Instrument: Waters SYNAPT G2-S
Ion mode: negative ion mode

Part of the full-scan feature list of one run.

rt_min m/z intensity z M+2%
4.08 297.043 4.2e3 - -
4.08 427.120 3.2e3 - -
4.08 479.227 3.0e3 - -
4.08 423.199 2.6e3 - -
4.16 540.209 4.3e3 - -
4.16 287.149 3.8e3 - -
4.16 355.047 1.9e3 - -
4.22 247.154 2.7e3 - -
4.22 719.179 2.5e3 - -
4.29 187.097 1.8e5 - -
4.29 209.079 7.1e4 - -
4.29 370.131 1.0e4 1 -
4.29 277.067 6.2e3 - -
4.29 396.110 6.2e3 1 -
4.29 437.107 3.3e3 - -
4.29 449.200 3.2e3 1 -
4.29 469.168 2.5e3 - -
4.29 397.148 2.2e3 - -
4.29 283.027 2.1e3 - -
4.29 257.102 2.0e3 - -
4.35 485.165 6.5e4 1 -
4.35 507.146 1.7e4 - -
4.35 325.038 7.4e3 - -
4.35 525.233 5.3e3 - -
4.35 387.183 4.3e3 - -
4.41 345.155 2.8e4 1 -
4.49 243.123 1.9e4 - -
4.49 411.200 3.6e3 - -
4.49 225.113 3.5e3 - -
4.49 427.195 3.3e3 - -
4.55 201.022 4.6e4 - -
4.55 231.033 1.6e4 - -
4.55 385.167 4.0e3 - -
4.55 373.149 2.6e3 - -
4.55 719.178 2.1e3 - -
4.63 269.150 2.4e5 1 2
4.63 495.222 4.8e4 - -
4.63 361.149 1.6e4 1 -
4.63 383.152 1.5e4 - -
4.63 217.017 1.3e4 1 -
4.63 337.137 1.3e4 - -
4.63 245.139 6.3e3 - -
4.63 145.062 5.7e3 - -
4.63 199.097 5.7e3 - -
4.63 481.241 3.0e3 - -
4.63 127.051 2.9e3 - -
4.63 385.148 2.6e3 - -
4.63 389.143 2.4e3 - -
4.63 221.080 2.1e3 - -
4.63 297.043 2.1e3 - -
4.63 137.061 1.9e3 - -
4.68 485.164 1.8e4 - -
4.68 507.146 4.2e3 - -
4.68 375.165 2.5e3 1 -
4.68 307.028 2.2e3 - -
4.68 193.050 2.1e3 - -
4.76 345.155 4.4e5 1 2
4.76 405.175 5.5e4 1 5
4.76 413.141 3.4e4 1 -
4.76 427.157 8.5e3 1 5
4.76 429.194 6.3e3 - -
4.76 203.129 5.5e3 - -
4.76 411.072 4.9e3 - -
4.76 385.185 4.6e3 - -
4.76 445.207 4.5e3 1 -
4.76 481.129 3.6e3 - -
4.76 429.114 3.5e3 - -
4.76 185.118 2.4e3 - -
4.76 403.114 2.2e3 - -
4.76 444.071 2.0e3 - -
4.82 319.191 2.0e4 1 -
4.82 425.144 6.5e3 - -
4.82 395.095 3.4e3 - -
4.82 363.165 3.2e3 1 -
4.82 269.140 3.2e3 - -
4.82 197.082 3.0e3 - -
4.82 361.186 2.7e3 - -
4.88 381.136 8.3e3 - -
4.88 398.127 7.5e3 1 -
4.88 199.097 6.8e3 - -
4.88 338.070 5.4e3 - -
5.02 345.155 1.2e5 1 -
5.02 413.142 1.4e4 1 -
5.02 229.017 8.2e3 - -
5.02 509.237 5.5e3 - -
5.02 393.238 3.0e3 - -
5.02 217.018 2.8e3 - -
5.02 481.127 2.0e3 - -
5.10 174.956 4.3e3 - -
5.10 383.170 3.4e3 - -
5.15 425.180 1.1e4 - -
5.15 543.280 8.9e3 1 -
5.15 243.123 6.4e3 1 -
5.15 513.232 5.6e3 - -
5.15 265.106 2.8e3 - -
5.29 433.207 4.8e3 1 -
5.29 431.191 1.9e3 - -
5.35 345.154 1.2e4 - -
5.35 360.237 3.2e3 - -
5.35 217.017 2.1e3 - -
